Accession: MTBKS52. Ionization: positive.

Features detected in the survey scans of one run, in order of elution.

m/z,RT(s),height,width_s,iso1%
484.487,945,2.6e1,13,-
165.994,945,2.2e1,7,-
544.483,945,2.1e1,4,-
101.506,945,2.0e1,14,-
579.558,945,5.0e1,5,-
560.523,945,3.8e1,3,-
690.685,945,3.7e1,9,-
609.604,945,3.3e1,4,-
623.620,945,3.2e1,4,-
535.505,945,2.7e1,7,-
525.511,945,2.7e1,7,-
580.574,946,7.8e1,16,-
620.608,946,6.0e1,5,-
588.547,946,5.8e1,11,-
526.531,946,4.6e1,8,-
510.495,946,4.4e1,12,-
182.962,946,4.1e1,10,-
688.666,946,3.5e1,7,-
680.685,946,3.5e1,4,-
523.506,946,2.6e1,11,-
640.568,946,2.6e1,4,-
578.566,946,7.6e1,4,-
413.267,946,3.8e1,11,-
691.692,946,3.1e1,7,-
647.634,946,2.9e1,3,-
457.300,946,2.5e1,4,-
284.908,946,2.4e1,7,-
471.246,947,7.3e1,5,-
813.508,947,7.1e1,4,-
658.627,947,3.6e1,25,-
529.252,947,3.4e1,3,-
561.522,947,3.1e1,5,-
399.208,947,3.1e1,6,-
970.601,947,3.0e1,3,74
506.470,947,3.0e1,7,-
607.414,947,2.8e1,2,-
115.963,947,2.8e1,5,-
570.588,947,2.7e1,3,-
633.417,947,2.5e1,5,-
587.531,947,2.2e1,8,-
552.545,947,8.1e1,63,50
538.530,947,8.0e1,32,-
576.536,947,6.5e1,4,54
616.576,947,5.2e1,16,-
140.994,947,4.7e1,4,-
558.505,947,2.6e1,8,-
714.684,947,2.4e1,6,-
700.678,947,2.1e1,7,-
1167.667,947,2.0e1,6,47
245.881,947,2.0e1,5,-
698.653,947,2.0e1,11,-
608.604,948,7.2e1,25,-
638.654,948,5.4e1,14,-
602.556,948,5.3e1,6,-
646.615,948,5.2e1,7,-
927.240,948,2.4e1,9,-
704.701,948,2.2e1,4,-
720.733,948,2.2e1,4,-
576.545,948,6.9e1,24,51
508.482,948,3.8e1,5,-
146.979,948,3.4e1,4,-
661.640,948,3.2e1,4,-
624.633,949,6.0e1,14,-
141.982,949,4.6e1,18,-
601.533,949,2.6e1,6,-
596.602,949,5.5e1,7,-
243.882,949,5.1e1,5,-
969.566,949,2.5e1,5,-
580.579,950,8.4e1,6,-
524.507,950,5.7e1,6,-
549.515,950,3.6e1,18,-
442.315,950,2.8e1,4,-
606.590,950,8.0e1,20,-
610.622,950,5.5e1,10,-
663.650,950,3.3e1,11,-
615.562,950,2.8e1,4,-
494.466,950,2.7e1,4,-
564.543,951,8.4e1,12,-
590.559,951,7.4e1,13,-
562.532,951,6.9e1,40,55
554.560,951,6.4e1,23,-
576.551,951,5.7e1,5,-
674.650,951,4.4e1,8,-
337.266,951,2.5e1,6,-
497.491,951,2.0e1,5,-
656.609,952,3.1e1,5,-
645.610,952,2.8e1,3,-
615.404,952,2.8e1,4,64
558.482,952,2.1e1,5,-
537.517,952,3.6e1,6,-
535.499,952,2.4e1,4,-
142.987,952,2.4e1,10,-
550.530,953,7.3e1,58,-
485.343,953,6.1e1,11,-
827.478,953,6.1e1,3,-
602.556,953,5.7e1,9,-
600.416,953,5.5e1,3,-
567.569,953,4.8e1,12,-
692.689,953,4.5e1,5,-
614.544,953,4.2e1,5,-
526.528,953,4.1e1,5,-
603.558,953,3.8e1,4,-
589.539,953,3.7e1,6,-
666.668,953,3.4e1,4,-
616.412,953,3.1e1,4,-
601.534,953,2.8e1,5,-
663.659,953,2.8e1,4,-
498.506,953,2.7e1,3,-
547.497,953,2.5e1,6,-
657.607,953,2.3e1,5,-
521.481,953,2.1e1,6,-
626.661,953,2.0e1,8,-
594.594,953,7.7e1,19,60
599.411,953,7.0e1,9,-
652.661,953,4.7e1,6,44
607.597,953,4.5e1,8,-
341.178,953,3.8e1,3,-
496.479,953,3.7e1,15,-
828.493,953,3.5e1,5,-
829.490,953,3.1e1,5,-
639.388,953,3.0e1,6,-
615.560,953,2.9e1,6,-
675.646,953,2.8e1,3,-
223.987,953,2.8e1,6,-
525.514,953,2.8e1,8,-
338.345,953,2.2e1,5,-
655.381,953,2.1e1,4,-
339.180,954,8.1e1,5,-
382.204,954,7.7e1,5,-
576.540,954,7.1e1,6,-
831.518,954,6.6e1,4,27
588.544,954,6.1e1,11,-
601.412,954,5.5e1,5,-
593.581,954,4.9e1,12,-
265.250,954,4.8e1,3,-
649.638,954,4.1e1,30,-
614.561,954,4.0e1,5,-
406.337,954,3.3e1,6,-
587.521,954,2.6e1,6,-
145.954,954,2.2e1,14,-
508.272,954,2.1e1,6,-
685.614,954,2.0e1,5,-
580.572,954,8.7e1,6,-
471.241,954,5.4e1,5,-
662.650,954,5.3e1,6,-
565.547,954,4.4e1,23,-
406.327,954,3.7e1,4,-
555.568,954,3.3e1,7,-
787.457,954,3.1e1,7,-
747.431,954,2.5e1,7,-
582.594,955,6.0e1,9,-
603.548,955,3.6e1,4,-
182.964,955,3.3e1,3,-
679.681,955,2.8e1,11,-
632.610,955,6.4e1,13,-
611.467,955,4.0e1,6,-
637.640,955,3.4e1,9,-
569.587,955,3.0e1,6,-
645.608,955,2.9e1,5,-
313.275,955,2.2e1,4,-
584.602,955,2.2e1,3,-
398.293,955,2.0e1,5,-
441.309,956,8.5e1,10,-
522.497,956,5.5e1,32,-
624.635,956,4.8e1,5,-
563.526,956,4.4e1,5,-
523.360,956,4.0e1,4,-
617.573,956,3.4e1,11,-
670.627,956,3.2e1,15,-
611.609,956,3.0e1,3,-
498.501,956,2.9e1,5,-
598.526,956,2.0e1,4,-
568.573,956,7.4e1,23,-
622.625,956,7.0e1,10,-
624.624,956,5.6e1,4,-
664.673,956,4.8e1,18,-
658.619,956,3.8e1,8,-
666.679,956,3.4e1,5,-
591.565,956,3.4e1,6,-
635.627,956,3.3e1,4,-
714.678,956,2.2e1,13,-
558.501,956,2.0e1,7,-
630.594,957,6.4e1,11,-
508.487,957,3.9e1,16,-
692.703,957,2.7e1,6,-
702.691,957,2.4e1,4,-
774.521,957,2.3e1,7,-
215.126,957,2.0e1,9,-
621.612,957,4.9e1,4,-
690.684,957,3.9e1,7,-
631.582,957,3.1e1,7,-
684.633,957,2.5e1,3,-
521.492,957,2.2e1,3,-
514.529,957,2.0e1,8,-
688.664,958,4.3e1,16,-
560.513,958,4.0e1,14,-
639.656,958,3.1e1,2,-
494.455,958,2.6e1,3,-
598.610,958,3.3e1,4,-
575.526,958,3.3e1,9,-
542.563,958,2.9e1,12,-
625.651,958,2.5e1,5,-
578.566,959,7.8e1,6,-
593.572,959,5.5e1,11,-
676.666,959,5.0e1,24,69
661.411,959,4.6e1,3,-
658.628,959,4.1e1,5,-
603.558,959,3.5e1,10,-
506.461,959,2.4e1,9,-
672.421,959,2.1e1,7,-
592.576,959,8.6e1,24,-
633.413,959,8.4e1,4,-
615.394,959,7.5e1,6,-
634.622,959,7.1e1,31,-
649.408,959,6.4e1,4,64
181.121,959,5.7e1,3,-
638.651,959,5.6e1,16,-
569.374,959,5.1e1,3,-
435.290,959,4.9e1,3,-
317.208,959,4.7e1,4,-
700.657,959,3.4e1,4,-
692.692,959,2.9e1,6,-
689.677,959,2.4e1,7,-
639.402,959,2.3e1,3,-
616.406,960,8.3e1,4,-
615.404,960,8.0e1,4,-
660.636,960,5.0e1,19,-
140.994,960,4.1e1,18,-
141.986,960,3.8e1,8,-
556.573,960,3.6e1,6,-
651.652,960,3.0e1,12,-
243.880,960,2.8e1,7,-
634.405,960,2.8e1,7,-
601.552,960,2.4e1,9,-
100.013,960,2.3e1,11,-
684.641,960,2.1e1,5,-
250.178,960,8.7e1,3,-
665.386,960,8.0e1,3,-
605.585,960,4.6e1,7,-
228.195,960,4.6e1,3,-
595.600,960,3.9e1,5,-
561.517,960,2.7e1,7,-
677.677,960,2.2e1,5,-
627.550,960,2.2e1,3,-
650.658,961,6.1e1,6,-
562.525,961,5.4e1,5,-
540.541,961,5.1e1,12,-
641.583,961,3.9e1,6,-
577.547,961,3.7e1,20,-
507.273,961,3.0e1,4,-
182.960,961,2.8e1,7,-
310.730,961,7.4e1,3,-
421.252,961,6.9e1,3,-
184.989,961,6.3e1,5,-
602.564,961,5.7e1,5,-
608.605,962,7.8e1,11,-
332.293,962,7.8e1,4,22
610.628,962,5.9e1,5,-
471.241,962,4.9e1,8,-
642.592,962,4.6e1,41,-
413.266,962,4.5e1,8,-
591.556,962,3.8e1,6,-
690.672,962,3.7e1,5,-
614.546,962,3.4e1,7,-
378.286,962,2.6e1,3,-
511.495,962,2.4e1,4,-
644.602,962,4.0e1,3,-
520.487,962,3.4e1,4,-
496.478,962,3.3e1,3,-
338.336,962,2.6e1,5,-
675.667,962,2.5e1,4,-
523.505,962,2.2e1,11,-
624.642,963,7.1e1,8,-
901.544,963,7.0e1,4,68
579.564,963,4.8e1,11,-
647.624,963,4.2e1,32,-
628.577,963,4.0e1,9,-
600.553,963,3.6e1,4,-
700.676,963,3.1e1,5,-
665.656,963,3.1e1,4,-
575.535,963,3.0e1,3,-
541.541,963,2.3e1,4,-
621.435,963,2.0e1,7,-
650.648,964,5.8e1,3,-
646.626,964,5.7e1,16,-
666.682,964,3.6e1,3,-
663.657,964,3.2e1,10,-
718.695,964,3.2e1,4,-
547.496,964,2.2e1,5,-
596.603,964,7.5e1,9,-
605.576,964,5.6e1,8,-
560.520,964,4.2e1,5,-
273.169,964,2.1e1,5,-
692.701,965,3.3e1,5,-
671.631,965,2.6e1,4,-
627.565,965,2.2e1,5,-
615.553,965,2.1e1,5,-
265.963,965,2.1e1,4,-
568.576,965,7.1e1,30,-
676.658,965,4.2e1,4,-
617.580,965,3.7e1,4,-
804.528,965,3.4e1,4,-
494.455,965,2.7e1,8,-
677.670,965,2.5e1,7,-
515.348,965,2.2e1,3,-
592.571,966,8.2e1,3,-
686.651,966,4.5e1,18,-
567.557,966,4.4e1,10,-
546.500,966,3.8e1,22,-
656.608,966,3.5e1,13,-
589.550,966,3.0e1,8,-
691.670,966,3.0e1,5,-
541.549,966,2.2e1,3,-
538.531,966,7.0e1,7,-
716.692,966,4.1e1,10,-
672.640,966,3.5e1,6,-
633.615,966,3.3e1,5,-
496.486,966,3.0e1,5,-
626.656,966,2.8e1,6,-
706.711,966,2.7e1,4,-
229.142,966,2.6e1,4,-
243.885,966,2.5e1,6,-
662.655,967,6.5e1,12,-
644.607,967,5.4e1,11,-
601.413,967,5.1e1,4,-
661.651,967,2.7e1,6,-
600.538,967,2.7e1,4,-
596.606,967,6.4e1,8,-
630.593,967,5.3e1,6,-
526.526,967,4.3e1,13,-
690.686,967,3.8e1,6,-
563.540,967,3.7e1,7,-
601.540,967,2.7e1,21,-
714.697,967,2.1e1,3,-
722.726,967,2.1e1,4,-
576.541,968,6.5e1,33,-
567.569,968,4.6e1,8,-
589.538,968,3.6e1,5,-
702.692,968,3.1e1,8,59
633.404,968,2.9e1,5,-
631.578,968,2.7e1,5,-
542.561,968,2.6e1,5,-
524.516,968,5.3e1,19,-
595.589,968,5.2e1,10,-
623.623,968,4.5e1,12,-
615.559,968,2.9e1,9,-
223.985,968,2.2e1,6,-
393.296,968,2.1e1,3,-
709.441,969,5.1e1,3,-
574.520,969,4.7e1,5,-
628.571,969,3.7e1,3,-
520.477,969,3.4e1,9,-
146.982,969,3.3e1,16,-
641.570,969,2.1e1,3,-
582.590,969,8.1e1,45,-
618.594,969,7.3e1,48,-
660.638,969,6.0e1,20,-
676.666,969,5.0e1,3,-
549.522,969,3.2e1,7,-
555.566,969,3.0e1,5,-
667.691,969,2.0e1,3,-
139.990,970,5.8e1,10,-
616.578,970,5.5e1,18,-
565.541,970,4.3e1,5,-
553.542,970,4.1e1,5,-
604.575,970,8.6e1,75,-
634.614,970,6.9e1,6,-
610.627,970,4.9e1,6,-
591.561,970,4.6e1,10,-
579.561,970,4.4e1,5,-
311.309,970,3.6e1,7,-
569.577,970,3.2e1,11,-
629.576,970,3.1e1,17,-
594.596,971,9.2e1,7,-
646.628,971,5.9e1,4,-
664.657,971,4.8e1,3,-
520.487,971,2.8e1,2,-
597.610,971,2.5e1,12,-
228.197,971,2.3e1,4,-
182.957,971,2.0e1,6,-
510.497,971,3.5e1,3,-
358.310,971,3.5e1,3,-
617.427,971,3.1e1,5,-
637.647,971,2.4e1,4,-
243.885,971,2.4e1,5,-
561.510,971,2.3e1,4,-
158.965,971,2.1e1,6,-
607.587,972,5.5e1,9,-
688.673,972,4.0e1,10,-
704.684,972,3.5e1,5,-
631.588,972,3.2e1,4,-
498.494,972,2.9e1,10,-
601.414,972,3.9e1,4,-
570.585,972,3.6e1,16,-
549.514,972,3.1e1,7,-
506.455,972,2.4e1,6,-
735.485,972,2.1e1,6,-
584.513,972,2.1e1,5,-
634.623,973,8.0e1,15,-
610.615,973,5.4e1,11,-
